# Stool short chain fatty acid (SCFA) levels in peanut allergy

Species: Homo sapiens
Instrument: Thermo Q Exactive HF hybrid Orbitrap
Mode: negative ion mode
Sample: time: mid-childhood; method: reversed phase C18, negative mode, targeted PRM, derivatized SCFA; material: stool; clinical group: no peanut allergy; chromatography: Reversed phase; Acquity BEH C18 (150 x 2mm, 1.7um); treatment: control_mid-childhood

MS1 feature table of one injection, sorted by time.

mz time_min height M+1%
392.952 5.57 9.9e3 -
404.003 5.57 7.0e3 -
295.032 5.57 6.0e3 -
362.148 5.57 5.1e3 -
373.906 5.57 4.4e3 -
194.937 5.57 4.1e3 -
186.113 5.57 4.0e3 -
180.923 5.58 9.7e3 -
244.948 5.58 6.2e3 -
156.987 5.58 5.2e3 -
174.001 5.58 4.7e3 -
217.108 5.58 4.5e3 -
166.907 5.58 4.3e3 -
150.946 5.58 6.2e3 -
290.037 5.58 5.7e3 -
207.918 5.58 5.6e3 -
405.028 5.58 5.3e3 -
152.046 5.58 4.6e3 -
226.900 5.58 4.3e3 -
171.102 5.58 4.0e3 -
350.030 5.58 2.4e4 -
396.985 5.58 2.3e4 -
234.052 5.58 2.1e4 -
351.988 5.58 2.0e4 -
288.040 5.58 1.5e4 -
378.009 5.58 1.3e4 -
343.036 5.58 7.9e3 -
336.025 5.58 5.3e3 -
207.976 5.58 5.1e3 -
408.939 5.58 4.8e3 -
354.896 5.58 3.8e3 -
366.043 5.59 5.7e3 -
406.001 5.59 5.1e3 -
286.970 5.59 5.1e3 -
218.934 5.59 4.2e3 -
358.983 5.59 4.2e3 -
154.014 5.59 4.1e3 -
350.040 5.59 2.0e4 -
492.974 5.59 7.5e3 -
391.981 5.59 5.3e3 -
478.007 5.59 4.8e3 -
456.026 5.60 1.9e4 -
486.955 5.60 9.8e3 -
464.973 5.60 8.5e3 -
350.980 5.60 6.3e3 -
159.869 5.60 4.9e3 -
445.997 5.60 4.8e3 -
418.968 5.60 1.9e4 -
315.059 5.60 1.5e4 -
372.012 5.60 1.4e4 -
410.020 5.60 1.2e4 -
450.009 5.60 9.9e3 -
336.016 5.60 7.2e3 -
393.850 5.60 4.0e3 -
442.991 5.61 2.4e4 -
206.057 5.61 1.1e4 -
380.006 5.61 6.5e3 -
399.993 5.61 5.9e3 -
359.991 5.61 5.3e3 -
198.046 5.61 5.3e3 -
432.962 5.61 4.7e3 -
194.988 5.61 4.7e3 -
249.031 5.61 4.5e3 -
372.022 5.61 1.1e4 -
332.004 5.61 5.1e3 -
186.001 5.61 5.0e3 -
161.045 5.61 4.7e3 -
218.963 5.61 3.8e3 -
201.906 5.62 5.3e3 -
261.893 5.62 5.1e3 -
248.891 5.62 4.1e3 -
311.935 5.63 6.4e3 -
186.113 5.63 5.2e3 -
492.806 5.63 4.1e3 -
254.906 5.63 4.0e3 -
229.108 5.63 3.9e3 -
210.962 5.63 3.7e3 -
410.813 5.63 3.7e3 -
235.990 5.63 1.1e4 -
244.960 5.63 4.6e3 -
329.839 5.63 4.5e3 -
375.143 5.64 7.7e3 -
316.888 5.64 4.9e3 -
342.948 5.64 4.3e3 -
329.137 5.64 9.5e3 -
368.980 5.64 4.3e3 -
331.090 5.65 2.0e4 -
366.983 5.65 2.0e4 -
392.847 5.65 5.5e3 -
283.930 5.65 4.2e3 -
363.876 5.65 4.1e3 -
286.970 5.65 4.1e3 -
269.092 5.65 1.2e4 -
404.069 5.65 1.0e4 -
355.894 5.65 5.5e3 -
244.888 5.65 4.6e3 -
383.084 5.65 4.0e3 -
198.922 5.66 1.5e4 -
326.053 5.66 6.8e3 -
398.052 5.66 5.5e3 -
